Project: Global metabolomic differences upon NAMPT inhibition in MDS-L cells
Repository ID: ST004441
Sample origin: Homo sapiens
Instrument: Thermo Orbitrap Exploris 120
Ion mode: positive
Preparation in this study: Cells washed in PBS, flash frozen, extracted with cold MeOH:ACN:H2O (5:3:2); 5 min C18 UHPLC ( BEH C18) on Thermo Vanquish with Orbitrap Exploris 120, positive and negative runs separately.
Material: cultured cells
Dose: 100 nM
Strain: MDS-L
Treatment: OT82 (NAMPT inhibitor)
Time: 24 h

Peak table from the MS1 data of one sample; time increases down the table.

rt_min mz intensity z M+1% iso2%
2.31 480.233 1.0e5 1 30 -
2.31 452.202 4.2e4 - - -
2.31 385.201 3.9e4 - - -
2.31 176.106 3.6e4 - - -
2.32 430.259 4.2e5 1 26 -
2.32 423.157 5.0e4 - - -
2.32 297.242 3.9e4 - - -
2.32 470.369 7.8e4 1 30 -
2.32 319.224 6.4e4 - - -
2.32 514.395 6.1e4 - - -
2.32 342.300 4.7e4 - - -
2.32 475.324 3.6e4 - - -
2.33 419.183 4.1e5 1 28 -
2.33 397.201 1.2e5 1 24 -
2.33 440.243 5.5e4 1 31 -
2.33 788.557 3.0e4 - - -
2.33 113.071 4.8e5 - - -
2.33 85.076 4.1e5 - - -
2.33 99.055 3.6e5 - - -
2.33 83.061 3.2e5 - - -
2.33 98.071 5.7e4 - - -
2.33 271.227 4.5e4 - - -
2.33 315.191 3.6e4 - - -
2.34 284.331 1.9e5 1 20 -
2.34 209.154 1.6e5 1 13 -
2.34 382.316 7.4e4 - - -
2.34 387.272 1.0e5 1 24 -
2.34 484.385 7.1e4 1 26 -
2.34 391.165 6.3e4 - - -
2.34 489.340 4.9e4 - - -
2.34 243.136 3.6e4 - - -
2.34 321.264 3.5e4 - - -
2.34 343.246 1.4e5 1 20 -
2.34 277.237 6.1e4 - - -
2.34 338.290 6.1e4 - - -
2.35 342.337 2.0e5 - - -
2.35 299.219 1.7e5 1 14 -
2.35 312.230 9.4e4 - - -
2.35 384.230 9.3e4 1 34 -
2.35 219.195 6.3e4 - - -
2.35 361.154 5.9e4 - - -
2.35 294.264 5.6e4 - - -
2.35 322.295 3.9e4 - - -
2.35 322.238 3.2e4 - - -
2.35 267.172 3.2e5 1 10 -
2.35 289.154 1.1e5 - - -
2.35 241.177 8.4e4 - - -
2.35 235.169 5.1e4 - - -
2.35 339.172 4.5e4 - - -
2.36 204.138 3.0e4 - - -
2.37 113.071 4.3e5 1 6 -
2.37 99.055 3.2e5 - - -
2.37 83.061 3.0e5 - - -
2.37 140.082 1.6e5 - - -
2.37 111.092 1.1e5 - - -
2.37 123.079 9.7e4 - - -
2.37 95.061 5.0e4 - - -
2.37 151.098 3.3e4 - - -
2.37 163.098 7.1e4 - - -
2.37 162.104 5.1e4 - - -
2.38 330.264 3.7e5 1 19 -
2.38 388.212 3.3e5 1 20 -
2.38 358.295 3.2e5 1 21 -
2.38 163.075 2.0e5 1 14 -
2.38 343.154 1.5e5 1 15 -
2.38 313.238 1.2e5 - - -
2.38 198.185 6.8e4 2 26 -
2.38 360.181 5.7e4 - - -
2.38 408.362 5.5e4 1 32 -
2.38 343.340 5.3e4 - - -
2.38 351.193 4.2e4 - - -
2.38 440.421 2.6e5 1 35 -
2.38 708.512 5.1e4 1 40 -
2.38 449.295 3.5e4 - - -
2.38 338.230 3.1e4 - - -
2.38 411.094 3.0e4 - - -
2.38 445.256 1.1e5 - - -
2.38 437.374 7.1e4 - - -
2.38 468.332 5.1e4 - - -
2.38 356.352 3.0e4 - - -
2.39 368.352 2.1e5 - - -
2.39 459.356 1.3e5 1 27 -
2.39 383.204 1.2e5 - - -
2.39 406.280 5.6e4 - - -
2.39 397.201 5.5e4 - - -
2.39 532.385 3.5e4 - - -
2.39 99.014 6.1e4 - - -
2.39 702.214 5.2e4 - - -
2.39 660.490 3.3e4 - - -
2.39 704.212 3.1e4 - - -
2.40 449.287 8.9e4 - - -
2.40 309.326 7.6e4 - - -
2.40 306.264 5.7e4 - - -
2.40 221.154 5.1e4 - - -
2.40 493.314 5.0e4 - - -
2.40 616.463 4.9e4 - - -
2.40 708.170 4.4e4 1 70 -
2.40 488.359 4.2e4 - - -
2.40 295.942 3.1e4 - - -
2.40 393.309 8.5e4 - - -
2.40 371.327 5.4e4 - - -
2.40 200.201 4.7e4 - - -
2.40 730.245 3.7e4 1 53 -
2.40 143.154 3.6e4 - - -
2.41 405.261 1.2e5 - - -
2.41 361.234 1.0e5 - - -
2.41 356.279 6.0e4 - - -
2.41 572.437 5.1e4 - - -
2.41 243.942 4.0e4 - - -
2.41 179.064 3.2e4 - - -
2.41 405.168 1.2e5 - - -
2.41 528.411 8.7e4 - - -
2.41 349.236 8.4e4 - - -
2.41 707.169 6.7e4 - - -
2.41 159.969 6.1e4 - - -
2.41 533.367 5.7e4 - - -
2.41 242.096 3.6e4 - - -
2.41 828.811 3.0e4 - - -
2.42 542.427 4.2e4 - - -
2.42 279.159 2.6e5 1 17 -
2.42 484.385 1.3e5 - - -
2.42 149.023 1.0e5 - - -
2.42 134.095 3.8e4 - - -
2.43 456.839 5.8e4 - - -
2.43 489.340 5.7e4 - - -
2.43 82.945 4.7e4 - - -
2.43 445.314 1.4e5 - - -
2.43 440.358 1.1e5 - - -
2.43 134.097 3.4e4 - - -
2.43 401.287 1.8e5 - - -
2.43 428.373 9.7e4 - - -
2.44 357.262 1.8e5 1 28 -
2.44 396.333 9.2e4 - - -
2.44 352.305 8.0e4 - - -
2.44 268.300 6.2e4 - - -
2.44 530.840 4.7e4 - - -
2.44 90.216 3.8e4 - - -
2.44 128.144 3.2e4 - - -
2.44 291.229 3.2e4 - - -
2.44 67.042 9.6e4 - - -
2.44 75.100 6.1e4 - - -
2.44 308.280 6.0e4 - - -
2.44 523.267 5.8e4 - - -
2.44 765.724 3.8e4 - - -
2.45 313.235 2.5e5 - - -
2.45 91.055 9.0e4 - - -
2.45 334.338 8.1e4 - - -
2.45 320.864 7.1e4 - - -
2.45 336.311 5.4e4 - - -
2.45 460.800 5.3e4 - - -
2.45 291.253 5.3e4 - - -
2.45 482.813 4.7e4 - - -
2.45 99.014 4.3e4 - - -
2.45 430.390 1.2e5 - - -
2.45 445.120 4.9e4 - - -
2.45 102.091 4.5e4 - - -
2.45 558.857 4.5e4 - - -
2.45 98.014 4.1e4 - - -
2.45 685.436 3.4e4 - - -
2.45 360.538 3.1e4 - - -
2.46 467.102 2.1e5 1 37 18
2.46 80.037 2.1e5 - - -
2.46 67.042 7.4e4 - - -
2.46 269.209 6.6e4 - - -
2.46 906.826 4.3e4 - - -
2.46 441.264 3.9e4 - - -
2.46 438.788 3.8e4 - - -
2.46 286.907 3.6e4 - - -
2.46 138.995 3.2e4 - - -
2.46 179.064 3.0e4 - - -
2.46 79.029 1.1e5 - - -
2.46 66.034 3.8e4 - - -
2.46 768.589 3.3e4 - - -
2.46 694.832 3.1e4 - - -
2.46 626.844 2.9e4 - - -
2.47 790.537 4.2e4 - - -
2.47 326.877 9.8e4 - - -
2.47 371.183 9.6e4 - - -
2.47 258.243 7.3e4 - - -
2.47 103.956 7.2e4 - - -
2.47 766.533 5.2e4 1 56 -
2.47 569.252 4.8e4 - - -
2.47 592.327 4.5e4 - - -
2.47 135.003 4.4e4 - - -
2.47 167.129 3.5e4 - - -
2.47 443.240 6.8e4 - - -
2.47 388.851 5.3e4 - - -
2.47 570.422 3.6e4 - - -
2.47 756.551 3.6e4 - - -
2.47 283.263 3.1e4 - - -
2.48 113.964 1.1e5 - - -
2.48 88.509 3.1e4 - - -
2.48 722.506 8.0e4 - - -
2.48 394.329 5.2e4 - - -
2.48 727.461 3.9e4 - - -
2.48 531.351 3.6e4 - - -
2.48 592.814 3.2e4 - - -
2.48 526.396 3.0e4 - - -
2.49 487.325 4.6e4 - - -
2.49 678.479 1.1e5 1 36 -
